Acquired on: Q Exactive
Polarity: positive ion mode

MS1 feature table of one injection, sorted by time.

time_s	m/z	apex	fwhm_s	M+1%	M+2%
1152	406.775	6.5e4	12	-	-
1152	666.690	6.3e4	12	-	-
1152	728.689	6.1e4	11	-	-
1152	766.644	5.2e4	20	-	-
1152	546.751	4.4e4	18	-	-
1152	238.891	3.8e4	31	-	-
1154	260.857	3.8e5	20	-	-
1154	420.751	1.9e5	17	-	-
1154	544.753	1.1e5	18	-	-
1154	340.803	1.1e5	20	-	-
1154	606.752	1.0e5	17	-	-
1154	582.707	6.6e4	22	-	-
1154	160.848	4.9e4	15	-	-
1154	302.809	4.5e4	20	-	-
1154	446.793	4.3e4	15	-	-
1155	354.779	3.3e5	23	-	-
1155	250.051	3.3e5	52	-	-
1155	218.866	2.7e5	18	-	-
1155	160.907	9.0e4	17	-	-
1155	176.883	8.4e4	18	-	-
1155	482.752	8.4e4	20	-	-
1155	322.857	7.7e4	20	-	-
1155	520.708	7.4e4	17	-	-
1155	422.749	5.8e4	18	-	-
1155	782.619	5.7e4	32	-	-
1155	522.770	5.6e4	20	-	-
1155	682.662	5.5e4	22	-	-
1155	243.980	5.4e4	34	-	-
1155	646.707	4.5e4	31	-	-
1155	176.813	4.3e4	20	-	-
1157	398.769	2.6e5	22	-	-
1157	360.813	2.4e5	20	-	-
1157	460.770	1.8e5	22	-	-
1157	356.777	1.2e5	25	-	-
1157	400.767	9.1e4	22	-	-
1157	176.868	9.1e4	23	-	-
1157	644.708	8.0e4	36	-	-
1157	744.663	6.2e4	32	20	50
1157	476.718	6.0e4	23	-	-
1157	562.724	4.9e4	26	-	-
1157	608.751	4.2e4	20	-	-
1157	492.691	4.1e4	29	-	-
1158	276.831	4.7e5	20	-	-
1158	232.841	4.5e5	22	-	-
1158	180.871	2.0e5	22	-	-
1158	138.919	1.4e5	23	-	-
1158	234.840	1.4e5	20	-	-
1158	462.767	6.5e4	22	-	-
1158	372.751	5.7e4	25	-	-
1158	438.787	5.6e4	19	-	-
1158	662.680	5.1e4	23	-	-
1158	698.637	4.2e4	25	-	-
1158	318.783	3.8e4	19	-	-
1160	376.787	2.8e5	20	-	-
1160	278.829	1.4e5	20	-	-
1160	370.753	1.4e5	23	-	-
1160	436.725	1.2e5	26	-	-
1160	560.726	1.1e5	29	-	-
1160	362.811	6.3e4	20	-	-
1160	429.239	5.5e4	35	-	-
1160	624.724	5.5e4	26	-	-
1160	176.937	4.2e4	20	-	-
1160	620.663	3.9e4	31	-	-
1161	414.743	1.4e5	23	-	-
1161	476.744	1.1e5	20	-	-
1161	622.725	1.1e5	26	-	-
1161	378.785	1.0e5	22	-	-
1161	338.831	9.4e4	22	-	-
1161	660.682	8.6e4	28	-	-
1161	498.726	7.4e4	28	-	-
1161	598.682	6.5e4	28	-	-
1161	416.741	6.0e4	20	-	-
1161	760.636	5.7e4	25	25	67
1161	478.741	5.3e4	22	-	-
1161	558.663	5.2e4	32	-	-
1161	438.723	5.0e4	28	-	-
1161	798.593	4.7e4	22	-	-
1161	536.682	4.5e4	29	-	-
1161	538.745	4.5e4	17	-	-
1161	254.865	4.1e4	26	-	-
1163	576.700	6.3e4	23	-	-
1163	172.919	6.2e4	32	-	-
1163	638.700	6.1e4	26	-	-
1163	676.654	5.8e4	23	-	-
1163	640.698	4.8e4	15	-	-
1163	452.699	4.7e4	23	-	-
1163	130.050	4.7e4	43	-	-
1163	574.636	4.4e4	23	-	-
1175	144.982	5.1e5	17	-	-
1182	208.154	4.0e4	68	-	-
1186	189.196	4.3e4	53	-	-
1188	136.062	1.6e5	74	-	-
1188	172.133	1.5e5	74	-	-
1188	184.073	3.8e4	69	-	-
1189	276.195	1.3e5	72	-	-
1189	228.196	1.1e5	75	-	-
1189	251.185	7.1e4	74	-	-
1189	244.190	5.8e4	74	-	-
1191	216.837	4.1e4	20	-	-
1192	266.865	2.6e5	20	-	-
1192	306.858	1.2e5	17	-	-
1192	388.803	6.4e4	20	-	-
1192	218.891	3.8e4	23	-	-
1194	143.040	1.4e5	31	-	-
1194	226.180	5.8e4	72	-	-
1194	372.829	5.6e4	14	-	-
1194	350.847	3.9e4	16	-	-
1197	202.918	5.4e4	11	-	-
1197	312.900	4.0e4	11	-	-
1199	89.107	2.7e5	11	-	-
1199	184.920	1.4e5	16	-	-
1199	164.067	1.2e5	45	-	-
1199	290.884	7.9e4	11	-	-
1199	104.071	7.7e4	71	-	-
1199	197.017	6.9e4	14	-	-
1199	194.085	6.1e4	45	-	-
1199	138.056	6.1e4	42	-	-
1199	200.863	4.4e4	11	-	-
